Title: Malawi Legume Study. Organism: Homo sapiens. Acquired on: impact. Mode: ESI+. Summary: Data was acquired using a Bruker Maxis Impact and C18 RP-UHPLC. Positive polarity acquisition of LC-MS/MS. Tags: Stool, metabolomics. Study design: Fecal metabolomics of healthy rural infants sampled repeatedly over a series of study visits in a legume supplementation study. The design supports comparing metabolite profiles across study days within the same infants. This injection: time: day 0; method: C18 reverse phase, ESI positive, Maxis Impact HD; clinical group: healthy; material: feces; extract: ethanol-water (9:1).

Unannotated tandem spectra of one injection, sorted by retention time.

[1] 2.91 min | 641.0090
mz_values = [206.9344, 217.0771, 258.9910, 290.0617, 290.9195, 329.1825, 406.1131, 461.1664, 480.7538, 582.0244, 600.3660, 602.0211, 622.0281, 641.0089]
intensity_values = [22, 22, 22, 18, 20, 21, 23, 20, 23, 21, 18, 63, 35, 100]

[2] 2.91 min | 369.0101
mz_values = [136.0101, 161.1347, 174.1136, 188.9644, 247.9410, 275.0635, 318.0489, 325.0745, 336.7670, 337.0650, 339.2190, 347.9020, 348.9990, 350.0153]
intensity_values = [41, 72, 48, 48, 91, 55, 39, 41, 36, 38, 43, 39, 100, 41]

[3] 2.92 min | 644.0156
mz_values = [207.1444, 214.9952, 263.9130, 277.1858, 331.0013, 334.9283, 345.4251, 536.8847, 540.0212, 582.0034, 602.0263, 603.0153, 641.0063, 644.0104]
intensity_values = [4, 3, 3, 3, 6, 3, 5, 3, 4, 3, 14, 4, 16, 100]

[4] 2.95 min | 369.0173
mz_values = [81.0309, 177.0191, 185.9553, 229.9227, 243.9355, 247.9314, 286.0004, 323.2652, 340.0498, 342.2016, 348.6812, 348.8354, 348.9966, 359.9713]
intensity_values = [73, 58, 96, 90, 85, 94, 63, 63, 100, 58, 58, 71, 71, 60]

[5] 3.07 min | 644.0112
mz_values = [167.0171, 253.0367, 310.9981, 346.9163, 348.9011, 356.9386, 407.9124, 561.9969, 589.1508, 602.0252, 603.1594, 641.0079, 641.5088, 644.0116]
intensity_values = [3, 3, 3, 3, 5, 6, 3, 3, 3, 6, 3, 16, 5, 100]

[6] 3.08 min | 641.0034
mz_values = [245.0228, 245.1025, 287.9346, 290.0079, 412.0974, 455.9837, 511.8181, 572.6348, 602.0215, 603.0118, 603.0581, 617.9634, 618.9619, 641.0092]
intensity_values = [12, 14, 12, 12, 15, 22, 15, 16, 31, 14, 16, 15, 15, 100]

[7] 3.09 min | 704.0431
mz_values = [264.0742, 339.7824, 378.4387, 390.0888, 393.9728, 404.0673, 443.7756, 485.9772, 514.0455, 550.0386, 570.7815, 622.0181, 644.0147, 645.0104]
intensity_values = [7, 11, 7, 7, 8, 7, 7, 7, 8, 8, 7, 12, 100, 17]

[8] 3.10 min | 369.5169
mz_values = [80.9471, 123.1187, 200.9816, 215.0267, 225.9602, 247.9330, 275.0593, 297.9865, 309.9601, 311.0145, 312.9580, 348.7413, 348.9760, 357.2271]
intensity_values = [60, 71, 56, 75, 65, 75, 56, 100, 67, 69, 75, 81, 71, 67]

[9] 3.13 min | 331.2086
mz_values = [84.0799, 137.0653, 149.0586, 159.0078, 168.0363, 187.0075, 233.0290, 250.9089, 251.0457, 268.9718, 270.8756, 274.6972, 306.9665, 331.2082]
intensity_values = [7, 8, 16, 7, 7, 9, 12, 8, 7, 7, 8, 8, 7, 100]

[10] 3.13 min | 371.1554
mz_values = [241.9384, 247.9187, 254.9245, 269.9378, 271.9299, 284.9267, 298.7877, 311.9475, 339.0075, 349.0054, 352.9341, 358.0125, 359.9971, 371.1589]
intensity_values = [17, 20, 30, 20, 32, 18, 25, 21, 19, 45, 22, 33, 24, 100]

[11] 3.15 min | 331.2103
mz_values = [149.0593, 150.0611, 151.0165, 197.0118, 210.0186, 250.9042, 273.0749, 292.1006, 309.1077, 309.7816, 316.1334, 329.1604, 329.1991, 331.2115]
intensity_values = [13, 3, 3, 4, 3, 3, 3, 3, 3, 3, 4, 3, 9, 100]

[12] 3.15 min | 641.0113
mz_values = [158.0223, 175.0924, 179.0356, 268.9727, 289.9282, 311.9530, 351.9560, 357.7343, 445.4964, 470.8817, 524.1578, 602.0132, 622.0181, 641.0062]
intensity_values = [32, 38, 32, 33, 33, 38, 46, 42, 35, 43, 36, 69, 44, 100]

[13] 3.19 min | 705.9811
mz_values = [85.0300, 124.1248, 293.9629, 317.1617, 352.9622, 373.0800, 383.1104, 585.1010, 602.0239, 609.9597, 622.0333, 636.0820, 644.0128, 645.0134]
intensity_values = [10, 9, 8, 10, 9, 10, 9, 9, 17, 10, 11, 9, 100, 14]

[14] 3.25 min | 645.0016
mz_values = [151.0535, 197.1344, 245.9356, 304.8767, 342.6734, 343.1747, 434.1509, 446.8071, 493.5079, 523.9067, 538.3859, 546.0458, 601.3653, 645.0038]
intensity_values = [71, 76, 78, 76, 71, 100, 95, 68, 83, 78, 71, 73, 76, 98]

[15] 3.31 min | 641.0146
mz_values = [80.9517, 198.9980, 210.9546, 241.0645, 393.9688, 411.9227, 460.1489, 477.3014, 525.0557, 562.0130, 599.9718, 602.0249, 606.6501, 622.0396]
intensity_values = [79, 79, 57, 46, 64, 50, 54, 54, 59, 68, 62, 100, 55, 96]

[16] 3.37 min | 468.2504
mz_values = [159.0579, 193.9867, 212.1247, 225.1365, 269.1333, 285.1395, 285.1603, 343.1510, 344.1740, 345.1764, 399.0344, 456.7546, 466.2430, 468.2479]
intensity_values = [9, 9, 14, 14, 10, 11, 13, 10, 61, 15, 12, 10, 19, 100]

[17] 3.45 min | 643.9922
mz_values = [248.9820, 355.1149, 413.1645, 457.9862, 502.2141, 547.9491, 562.0032, 594.4135, 602.0119, 622.0261, 634.1060, 640.9624, 641.0121, 642.0061]
intensity_values = [33, 36, 30, 29, 29, 28, 32, 34, 100, 53, 30, 33, 75, 44]

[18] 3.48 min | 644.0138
mz_values = [211.0278, 236.9905, 328.9533, 337.0977, 510.8567, 528.7692, 602.0167, 603.0317, 622.0257, 623.3248, 640.9643, 641.0058, 641.5080, 644.0156]
intensity_values = [5, 5, 6, 5, 6, 6, 11, 13, 5, 5, 7, 7, 15, 100]

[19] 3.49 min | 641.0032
mz_values = [164.9554, 180.9507, 246.0045, 342.9481, 380.9132, 425.2687, 452.1673, 581.9090, 595.2529, 598.2847, 602.0215, 619.0880, 627.0596, 641.0031]
intensity_values = [37, 35, 37, 40, 51, 50, 37, 50, 43, 45, 100, 37, 43, 99]

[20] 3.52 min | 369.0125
mz_values = [86.0969, 163.0787, 191.0010, 247.9326, 251.9011, 255.1262, 310.9313, 325.1323, 331.9468, 339.0072, 347.0338, 347.1334, 360.0137, 367.1449]
intensity_values = [94, 48, 58, 83, 52, 50, 52, 61, 52, 100, 58, 52, 86, 61]

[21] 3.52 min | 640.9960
mz_values = [152.0722, 311.1373, 344.1299, 419.3811, 429.6662, 452.4965, 460.9855, 476.1183, 502.5249, 522.4354, 536.1323, 560.0491, 577.9895, 602.0303]
intensity_values = [52, 49, 51, 56, 49, 48, 59, 52, 52, 48, 65, 60, 49, 100]

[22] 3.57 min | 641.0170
mz_values = [101.0728, 137.0606, 148.0780, 204.9712, 225.9642, 231.9612, 232.9270, 245.9360, 439.4870, 476.8951, 478.4261, 518.0185, 582.0137, 602.0269]
intensity_values = [28, 29, 28, 27, 28, 29, 32, 41, 28, 31, 35, 34, 75, 100]

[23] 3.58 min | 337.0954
mz_values = [97.9675, 125.0597, 185.0416, 194.9837, 205.1008, 242.8950, 250.9455, 279.0389, 298.1293, 303.2926, 315.1429, 332.2183, 333.9617, 335.1794]
intensity_values = [71, 68, 79, 65, 74, 79, 71, 65, 97, 74, 100, 71, 79, 76]

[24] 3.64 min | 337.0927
mz_values = [81.0757, 83.0860, 95.0581, 125.0693, 144.1038, 144.9484, 202.9534, 252.9390, 253.0305, 280.8367, 301.1568, 324.1487, 335.1865, 335.2201]
intensity_values = [35, 24, 26, 25, 25, 27, 25, 24, 27, 37, 29, 100, 24, 23]

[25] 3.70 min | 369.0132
mz_values = [120.9999, 125.0994, 147.1197, 247.9361, 283.2466, 304.9370, 306.0169, 314.9130, 321.9073, 339.1707, 342.7942, 348.0089, 360.0157, 366.6966]
intensity_values = [61, 65, 63, 82, 71, 73, 100, 59, 59, 67, 69, 98, 61, 88]

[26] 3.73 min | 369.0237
mz_values = [145.1018, 229.8441, 236.8083, 247.9314, 259.0652, 265.9438, 289.1505, 290.9978, 297.7430, 311.9597, 328.0094, 342.0380, 348.7322, 359.9976]
intensity_values = [64, 68, 64, 85, 70, 70, 72, 72, 72, 92, 77, 70, 100, 77]

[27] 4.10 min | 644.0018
mz_values = [189.0473, 224.0696, 309.8598, 332.1684, 338.9596, 411.1659, 480.1326, 544.2123, 562.6254, 576.8275, 602.0197, 640.9312, 640.9892, 644.0085]
intensity_values = [6, 9, 7, 7, 7, 7, 7, 6, 6, 9, 7, 6, 10, 100]

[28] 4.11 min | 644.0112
mz_values = [123.0822, 177.0534, 309.0536, 458.7307, 481.2084, 494.8336, 509.5142, 513.8819, 528.1688, 610.2770, 622.0322, 623.3423, 641.0101, 644.0090]
intensity_values = [3, 3, 4, 5, 4, 4, 3, 3, 4, 3, 8, 4, 17, 100]

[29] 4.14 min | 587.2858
mz_values = [164.0700, 297.1210, 343.1681, 344.1644, 346.1950, 348.2032, 390.1727, 404.2149, 462.1994, 463.2097, 464.2176, 465.2262, 585.2713, 587.2811]
intensity_values = [14, 16, 100, 16, 26, 17, 16, 17, 22, 41, 40, 32, 41, 67]

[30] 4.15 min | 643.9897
mz_values = [278.9209, 328.7134, 430.2868, 443.0565, 506.7912, 588.9536, 601.4231, 602.0230, 604.0176, 622.0363, 640.9550, 641.0089, 641.3628, 642.0083]
intensity_values = [20, 15, 18, 22, 16, 16, 21, 39, 16, 17, 21, 100, 16, 18]

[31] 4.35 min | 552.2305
mz_values = [361.0789, 395.2302, 413.2312, 423.4454, 431.2406, 432.2452, 493.1866, 494.2065, 511.2019, 512.2047, 529.2135, 530.2177, 531.2207, 532.2049]
intensity_values = [13, 34, 40, 16, 32, 23, 25, 21, 41, 15, 100, 31, 28, 21]

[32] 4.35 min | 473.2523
mz_values = [132.9630, 149.1317, 160.1256, 174.0377, 231.2129, 250.1905, 357.2802, 358.2802, 375.2861, 386.0891, 411.9626, 415.0978, 445.1821, 458.2621]
intensity_values = [8, 8, 8, 10, 10, 8, 100, 12, 32, 10, 9, 9, 9, 9]

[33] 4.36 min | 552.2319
mz_values = [391.1181, 395.2297, 413.2323, 414.2435, 431.2473, 449.2533, 493.1975, 494.1929, 511.2058, 512.2033, 529.2144, 530.2153, 531.2101, 532.2029]
intensity_values = [15, 32, 57, 22, 33, 14, 32, 17, 45, 23, 100, 54, 22, 12]

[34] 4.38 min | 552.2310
mz_values = [99.9855, 269.1057, 395.2227, 413.2343, 414.2401, 431.2438, 449.2603, 493.1129, 493.1964, 511.2031, 512.2087, 529.2147, 530.2176, 531.2127]
intensity_values = [8, 10, 28, 56, 16, 23, 14, 9, 20, 47, 7, 100, 34, 12]

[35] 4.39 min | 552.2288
mz_values = [81.0673, 331.1601, 391.0934, 395.2230, 413.2353, 414.2371, 431.2523, 493.1944, 511.2038, 513.1974, 529.2142, 530.2130, 531.2167, 547.2191]
intensity_values = [8, 7, 7, 26, 62, 23, 44, 10, 42, 9, 100, 35, 12, 9]

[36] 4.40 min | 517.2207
mz_values = [100.9522, 129.1072, 131.0038, 142.9391, 146.0940, 189.1603, 288.0837, 349.0626, 387.0065, 431.1368, 459.0529, 483.2128, 493.2000, 517.2180]
intensity_values = [10, 8, 8, 100, 13, 8, 9, 9, 9, 9, 9, 10, 10, 71]

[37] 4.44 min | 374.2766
mz_values = [135.1142, 159.1186, 165.1298, 175.1436, 179.1447, 199.1545, 241.1911, 329.7079, 337.2509, 355.2621, 356.2643, 357.2715, 372.2586, 374.2806]
intensity_values = [13, 16, 11, 13, 12, 11, 17, 10, 11, 100, 21, 24, 11, 39]

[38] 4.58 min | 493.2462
mz_values = [137.1417, 187.1264, 277.0964, 349.9072, 411.2243, 428.6968, 429.2346, 447.2444, 460.3231, 465.2512, 465.7578, 466.2533, 483.1803, 483.2592]
intensity_values = [11, 10, 9, 9, 19, 9, 29, 18, 10, 100, 12, 31, 12, 24]

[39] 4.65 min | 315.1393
mz_values = [124.0738, 149.0595, 180.1021, 181.1038, 196.0631, 204.0222, 213.0424, 222.9412, 224.0661, 240.0517, 256.2595, 258.0670, 301.1560, 303.1564]
intensity_values = [13, 56, 100, 10, 9, 8, 8, 8, 13, 25, 8, 8, 15, 9]

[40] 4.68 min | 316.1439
mz_values = [124.0771, 134.0989, 149.0150, 149.0600, 166.0829, 180.1011, 181.1073, 196.0694, 222.0439, 237.1406, 240.0514, 258.0645, 301.1538, 303.1731]
intensity_values = [23, 21, 13, 82, 17, 100, 18, 12, 30, 14, 41, 41, 20, 19]

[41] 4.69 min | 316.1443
mz_values = [134.0932, 149.0578, 150.0681, 167.0099, 180.1028, 204.0270, 222.0369, 237.0362, 240.0566, 242.0695, 254.0897, 255.1637, 258.0716, 303.1748]
intensity_values = [7, 38, 6, 7, 100, 7, 8, 7, 48, 6, 7, 12, 8, 15]

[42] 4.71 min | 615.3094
mz_values = [202.0863, 267.9402, 313.1488, 314.1593, 325.1538, 325.1834, 413.2361, 431.2498, 493.1921, 511.2035, 529.2234, 613.3022, 613.4066, 615.3149]
intensity_values = [23, 18, 39, 16, 28, 11, 23, 12, 15, 25, 15, 45, 14, 100]

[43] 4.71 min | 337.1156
mz_values = [166.0914, 180.1012, 181.1017, 209.9061, 222.0460, 240.0587, 258.0570, 270.7008, 303.1780, 304.1800, 315.1385, 316.1420, 319.2411, 335.2325]
intensity_values = [12, 100, 19, 14, 36, 45, 26, 12, 21, 16, 13, 28, 14, 20]

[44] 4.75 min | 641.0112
mz_values = [206.1284, 219.0403, 305.2426, 342.0631, 387.4769, 395.9257, 510.3865, 521.1923, 545.0177, 560.8030, 562.1146, 601.9935, 602.0347, 639.1293]
intensity_values = [53, 38, 39, 41, 42, 41, 42, 41, 54, 39, 38, 43, 100, 38]

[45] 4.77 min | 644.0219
mz_values = [152.1421, 160.9903, 266.1784, 306.1404, 323.1367, 326.0809, 347.0374, 426.9341, 543.0757, 544.9796, 585.5338, 641.0013, 641.5071, 644.0144]
intensity_values = [5, 4, 4, 4, 4, 4, 4, 4, 5, 5, 5, 12, 4, 100]

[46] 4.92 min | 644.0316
mz_values = [178.0905, 231.0184, 235.9917, 237.0315, 258.9912, 262.9332, 304.9132, 331.2236, 364.6722, 530.4178, 565.2620, 577.9026, 625.1699, 642.3821]
intensity_values = [68, 68, 71, 71, 100, 92, 82, 92, 92, 90, 97, 76, 95, 84]

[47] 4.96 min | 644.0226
mz_values = [179.0133, 187.0825, 214.9597, 335.0546, 467.1672, 500.9879, 514.0841, 516.2725, 525.5513, 568.0234, 568.5172, 602.0421, 605.2787, 641.0172]
intensity_values = [22, 22, 34, 23, 27, 22, 46, 30, 27, 26, 32, 23, 27, 100]

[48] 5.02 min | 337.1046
mz_values = [85.0658, 121.0275, 123.0791, 234.9277, 251.9433, 277.9932, 278.1510, 294.0114, 301.0167, 308.9044, 328.9359, 335.1751, 335.2068, 337.1047]
intensity_values = [5, 5, 4, 6, 4, 3, 4, 5, 4, 4, 5, 4, 3, 100]

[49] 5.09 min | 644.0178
mz_values = [153.0315, 230.1193, 240.9989, 349.8680, 450.0765, 476.0510, 524.9884, 550.7150, 576.2018, 602.0182, 623.0800, 641.0108, 642.0012, 644.0091]
intensity_values = [4, 7, 5, 5, 6, 5, 4, 5, 4, 11, 4, 10, 10, 100]

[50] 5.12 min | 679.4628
mz_values = [139.0064, 162.1142, 186.0921, 275.1732, 319.6571, 337.0732, 351.9624, 367.0546, 498.4563, 536.5370, 608.2634, 622.0902, 641.0364, 679.4592]
intensity_values = [5, 6, 4, 4, 3, 6, 3, 4, 3, 5, 3, 4, 3, 100]

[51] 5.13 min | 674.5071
mz_values = [144.1051, 156.9242, 174.0905, 184.0761, 196.8865, 301.1026, 374.0391, 385.3093, 453.5078, 464.9997, 545.1102, 602.0217, 615.9112, 622.0569]
intensity_values = [67, 74, 76, 100, 86, 71, 81, 69, 93, 83, 69, 76, 67, 71]

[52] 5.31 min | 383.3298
mz_values = [121.1018, 129.1275, 133.1010, 161.1312, 175.1502, 203.1788, 229.1931, 293.1444, 300.1531, 345.1566, 360.2516, 365.3382, 366.2901, 383.3255]
intensity_values = [15, 12, 16, 15, 12, 11, 14, 14, 12, 11, 13, 11, 13, 100]

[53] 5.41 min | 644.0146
mz_values = [104.1033, 127.0562, 131.9761, 257.9941, 274.0725, 423.2409, 457.1761, 479.2303, 550.1201, 571.2249, 609.6750, 619.2263, 620.0148, 644.0128]
intensity_values = [6, 5, 7, 6, 6, 9, 6, 6, 6, 6, 11, 6, 6, 100]

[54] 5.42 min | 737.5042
mz_values = [115.0425, 184.0768, 192.9076, 302.8846, 321.1469, 322.9279, 347.6563, 419.4558, 493.0215, 576.9426, 717.5311, 734.5729, 735.5830, 737.5049]
intensity_values = [2, 2, 1, 2, 1, 1, 1, 2, 2, 2, 2, 2, 2, 100]

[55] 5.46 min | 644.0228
mz_values = [84.0795, 175.1144, 187.1001, 229.0958, 317.0584, 327.1772, 475.1762, 496.2401, 507.3051, 566.4509, 603.4705, 613.0549, 622.0682, 640.9954]
intensity_values = [50, 50, 44, 52, 61, 50, 42, 44, 48, 42, 53, 44, 63, 100]

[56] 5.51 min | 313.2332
mz_values = [107.0855, 122.0236, 141.0323, 149.0590, 175.9819, 190.9583, 207.0524, 212.1780, 222.9488, 225.0388, 267.0393, 269.0667, 296.2590, 313.2328]
intensity_values = [8, 11, 7, 25, 10, 8, 7, 8, 9, 7, 7, 15, 7, 100]

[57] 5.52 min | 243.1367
mz_values = [112.0525, 120.9735, 161.0242, 161.0847, 173.9326, 178.0146, 178.8892, 200.0000, 209.1573, 216.0348, 219.9712, 225.1779, 227.0551, 243.1343]
intensity_values = [6, 6, 5, 5, 7, 6, 5, 4, 6, 6, 4, 5, 6, 100]

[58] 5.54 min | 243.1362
mz_values = [99.1166, 112.0539, 116.0007, 171.0372, 185.0829, 205.0803, 243.1354]
intensity_values = [4, 5, 5, 4, 7, 6, 100]

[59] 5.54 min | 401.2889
mz_values = [97.0631, 133.9665, 159.0120, 195.1287, 241.2703, 306.2749, 311.2791, 318.0538, 356.8864, 366.3014, 382.0089, 384.3086, 386.3278, 401.2856]
intensity_values = [8, 11, 8, 8, 8, 22, 8, 8, 9, 15, 8, 19, 12, 100]

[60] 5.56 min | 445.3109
mz_values = [83.0893, 182.0764, 194.9895, 196.9944, 214.1013, 266.3232, 284.1444, 354.2726, 397.1287, 419.1768, 423.4928, 437.1433, 442.1967, 445.3168]
intensity_values = [10, 9, 10, 9, 9, 9, 9, 9, 9, 10, 11, 12, 13, 100]

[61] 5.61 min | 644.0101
mz_values = [140.9213, 172.9434, 206.9831, 217.1949, 245.9505, 264.1306, 275.0665, 456.0354, 468.2305, 522.9816, 546.7783, 558.5082, 604.0284, 644.0072]
intensity_values = [7, 7, 8, 11, 7, 9, 7, 8, 8, 8, 12, 9, 7, 100]

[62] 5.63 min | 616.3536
mz_values = [243.9383, 245.9369, 246.9198, 247.9330, 254.9245, 289.9452, 313.2777, 329.9583, 331.9514, 333.9438, 393.9685, 475.9886, 477.9907, 540.0015]
intensity_values = [52, 100, 48, 60, 37, 53, 33, 45, 40, 33, 45, 38, 52, 39]

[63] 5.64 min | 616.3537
mz_values = [188.0917, 246.9211, 269.9366, 287.9483, 289.9439, 313.2703, 331.9534, 351.9653, 413.9773, 475.9988, 477.9878, 532.3079, 540.0022, 616.3505]
intensity_values = [55, 51, 46, 44, 44, 43, 53, 45, 45, 69, 51, 43, 100, 78]

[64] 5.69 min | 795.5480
mz_values = [87.0460, 265.0301, 363.6796, 497.2555, 537.4809, 538.5114, 540.0020, 566.1797, 617.0837, 626.2552, 773.9908, 791.5876, 792.5995, 795.5457]
intensity_values = [2, 2, 2, 2, 2, 2, 2, 2, 2, 1, 1, 2, 2, 100]

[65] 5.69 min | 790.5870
mz_values = [101.0953, 131.0704, 184.0714, 211.0724, 263.0388, 348.2855, 447.2922, 450.1991, 455.3033, 541.2391, 549.1258, 725.2017, 762.0971, 788.1014]
intensity_values = [43, 59, 100, 48, 48, 51, 46, 54, 52, 42, 46, 41, 46, 41]

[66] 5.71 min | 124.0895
mz_values = [83.0114, 102.9719, 124.0870]
intensity_values = [8, 5, 100]

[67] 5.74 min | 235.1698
mz_values = [86.1083, 124.9966, 135.0096, 149.0563, 152.9472, 170.9457, 176.9768, 179.1078, 183.0088, 202.1342, 211.0129, 229.9871, 235.1727]
intensity_values = [11, 5, 7, 5, 5, 8, 8, 12, 7, 7, 6, 7, 100]

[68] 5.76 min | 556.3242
mz_values = [86.0598, 100.0752, 128.0686, 146.0820, 164.0952, 228.0659, 313.2715, 368.0032, 369.3526, 491.1894, 494.2403, 497.4067, 538.3187, 556.3247]
intensity_values = [18, 10, 18, 69, 10, 8, 45, 8, 8, 8, 10, 8, 8, 100]

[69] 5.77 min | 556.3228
mz_values = [85.0479, 86.0580, 87.0657, 104.1100, 146.0822, 147.0833, 228.0423, 250.1035, 277.8779, 313.2788, 473.2218, 512.0269, 518.3298, 556.3227]
intensity_values = [11, 15, 9, 8, 38, 12, 8, 8, 8, 20, 11, 10, 8, 100]

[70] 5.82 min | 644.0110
mz_values = [114.8694, 157.9334, 172.9408, 199.1489, 449.0099, 470.4716, 521.2517, 539.2630, 540.2811, 558.2905, 593.3141, 602.0267, 642.3589, 644.0143]
intensity_values = [10, 10, 15, 12, 11, 14, 15, 18, 17, 14, 19, 11, 14, 100]

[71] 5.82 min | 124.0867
mz_values = [116.9724, 124.0869]
intensity_values = [9, 100]

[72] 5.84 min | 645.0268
mz_values = [175.0997, 188.0948, 190.9576, 244.1181, 345.1463, 447.1527, 539.2816, 557.2614, 558.3428, 579.0270, 598.2982, 621.3162, 625.3740, 642.3689]
intensity_values = [37, 61, 34, 31, 32, 36, 100, 41, 35, 47, 64, 32, 37, 42]

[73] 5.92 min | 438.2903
mz_values = [133.0816, 138.0644, 229.0799, 290.1180, 299.2670, 330.1757, 354.2258, 373.2344, 412.9954, 427.9789, 431.9960, 435.2720, 435.3453, 438.2870]
intensity_values = [9, 7, 7, 7, 9, 8, 8, 9, 8, 8, 7, 8, 9, 100]

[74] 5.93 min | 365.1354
mz_values = [83.0468, 117.0936, 121.0621, 190.0309, 210.0678, 229.1221, 264.1255, 268.0072, 311.1972, 336.8960, 356.1900, 360.0300, 363.0762, 365.1387]
intensity_values = [8, 8, 11, 7, 7, 10, 8, 9, 8, 9, 6, 9, 9, 100]

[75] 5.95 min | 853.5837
mz_values = [199.0735, 273.9139, 304.0840, 342.3396, 487.3171, 529.4000, 567.0176, 722.9681, 788.5007, 789.3430, 847.1760, 850.6461, 851.5714, 853.5900]
intensity_values = [2, 3, 2, 2, 2, 3, 2, 2, 3, 2, 3, 3, 2, 100]

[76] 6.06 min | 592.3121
mz_values = [104.1111, 170.9651, 180.1016, 272.8094, 273.1607, 299.1371, 301.1564, 302.1602, 303.1667, 343.1759, 466.2350, 589.3035, 590.2913, 592.3080]
intensity_values = [3, 4, 24, 4, 7, 18, 100, 8, 36, 3, 10, 5, 7, 3]

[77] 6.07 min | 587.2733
mz_values = [180.1021, 213.1377, 225.0998, 258.0317, 299.1402, 300.1434, 301.1561, 302.1588, 303.1642, 327.2940, 343.1667, 464.2145, 465.2200, 466.2344]
intensity_values = [51, 9, 9, 6, 100, 15, 91, 10, 14, 6, 17, 7, 14, 14]

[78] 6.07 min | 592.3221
mz_values = [180.1021, 299.1469, 301.0862, 301.1535, 302.1569, 303.1735, 304.1652, 343.1685, 344.1779, 466.1339, 466.2266, 467.2234, 550.2974, 589.2947]
intensity_values = [32, 7, 6, 100, 22, 32, 11, 12, 8, 6, 6, 6, 6, 6]

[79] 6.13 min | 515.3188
mz_values = [101.0717, 104.1068, 275.1639, 309.1101, 325.0903, 337.2062, 459.2278, 459.2642, 462.0243, 464.3170, 497.0073, 498.8737, 513.0564, 515.3192]
intensity_values = [4, 4, 4, 4, 4, 4, 5, 5, 5, 4, 4, 4, 4, 100]

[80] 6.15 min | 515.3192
mz_values = [104.1021, 115.9990, 198.9701, 236.0324, 240.0926, 317.1737, 374.9624, 401.2764, 415.6948, 425.1898, 456.2574, 459.2466, 513.3002, 515.3157]
intensity_values = [7, 7, 7, 8, 7, 8, 7, 7, 7, 7, 9, 27, 15, 100]

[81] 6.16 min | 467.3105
mz_values = [85.0240, 117.0721, 147.1260, 155.0065, 177.1088, 187.1405, 237.1284, 283.0912, 289.2121, 333.1612, 430.2642, 434.2728, 446.5178, 467.3084]
intensity_values = [6, 7, 9, 9, 7, 7, 6, 6, 6, 9, 11, 8, 7, 100]

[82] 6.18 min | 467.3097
mz_values = [85.0285, 117.0848, 133.0651, 146.9789, 182.8773, 186.1249, 196.9787, 234.1808, 296.3041, 300.1511, 325.0038, 425.8119, 464.3054, 467.3125]
intensity_values = [10, 9, 8, 7, 8, 13, 7, 7, 12, 9, 13, 8, 14, 100]

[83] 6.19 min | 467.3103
mz_values = [81.0311, 117.0727, 117.0935, 163.1059, 179.1193, 211.0769, 225.0362, 233.2049, 283.1677, 294.3147, 325.2815, 393.1310, 464.2942, 467.3079]
intensity_values = [6, 5, 5, 6, 5, 5, 7, 8, 5, 5, 6, 7, 12, 100]

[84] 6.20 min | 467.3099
mz_values = [135.1129, 156.0360, 176.0551, 200.8817, 274.8961, 341.1526, 371.9861, 413.9498, 422.4752, 425.7543, 432.4878, 438.8122, 464.8159, 467.3094]
intensity_values = [12, 9, 7, 7, 8, 7, 11, 7, 9, 8, 7, 10, 8, 100]

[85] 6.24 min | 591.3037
mz_values = [180.1039, 184.0735, 225.0962, 286.1276, 299.1397, 300.1396, 301.1549, 302.1566, 303.1678, 304.1742, 343.1650, 465.2023, 466.2244, 589.2888]
intensity_values = [67, 9, 7, 8, 100, 26, 44, 21, 64, 10, 11, 8, 8, 9]

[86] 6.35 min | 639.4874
mz_values = [188.1004, 220.9455, 321.2108, 337.1083, 339.2220, 340.2164, 341.2184, 345.2465, 357.2329, 358.2405, 359.2010, 375.2412, 376.2484, 639.4833]
intensity_values = [10, 8, 11, 24, 82, 14, 13, 11, 66, 23, 8, 35, 9, 100]

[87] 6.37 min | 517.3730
mz_values = [213.0527, 261.0547, 305.2057, 339.2054, 372.2891, 389.0472, 398.1753, 401.1833, 459.2514, 474.8876, 477.1720, 487.3691, 498.3311, 517.3683]
intensity_values = [7, 9, 8, 8, 11, 7, 10, 7, 9, 9, 11, 10, 7, 100]

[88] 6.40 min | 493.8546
mz_values = [104.1044, 118.0937, 173.0340, 184.0710, 238.9757, 278.8470, 353.3045, 391.0117, 406.2224, 422.3475, 436.2339, 488.3182, 491.3199, 491.8128]
intensity_values = [98, 63, 57, 100, 78, 65, 63, 72, 59, 67, 61, 89, 59, 61]

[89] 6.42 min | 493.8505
mz_values = [104.1108, 135.1010, 147.1149, 173.0101, 184.0779, 209.1310, 313.2027, 313.2773, 355.2830, 432.2863, 434.9788, 445.5340, 475.2495, 491.2451]
intensity_values = [37, 35, 31, 31, 100, 37, 33, 34, 34, 37, 35, 46, 40, 33]

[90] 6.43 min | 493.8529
mz_values = [115.0786, 117.0888, 118.0945, 173.0186, 348.7908, 377.9856, 387.9683, 389.2563, 401.1307, 421.8066, 448.2016, 464.2954, 464.7969, 480.2749]
intensity_values = [100, 94, 33, 39, 29, 45, 33, 44, 28, 37, 29, 30, 37, 29]

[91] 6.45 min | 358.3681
mz_values = [95.0084, 98.0607, 113.0260, 135.1191, 136.9299, 207.0955, 234.1572, 310.3059, 335.0259, 337.0364, 339.1184, 348.9136, 356.2851, 358.3644]
intensity_values = [8, 6, 8, 9, 7, 7, 8, 7, 14, 7, 8, 7, 14, 100]
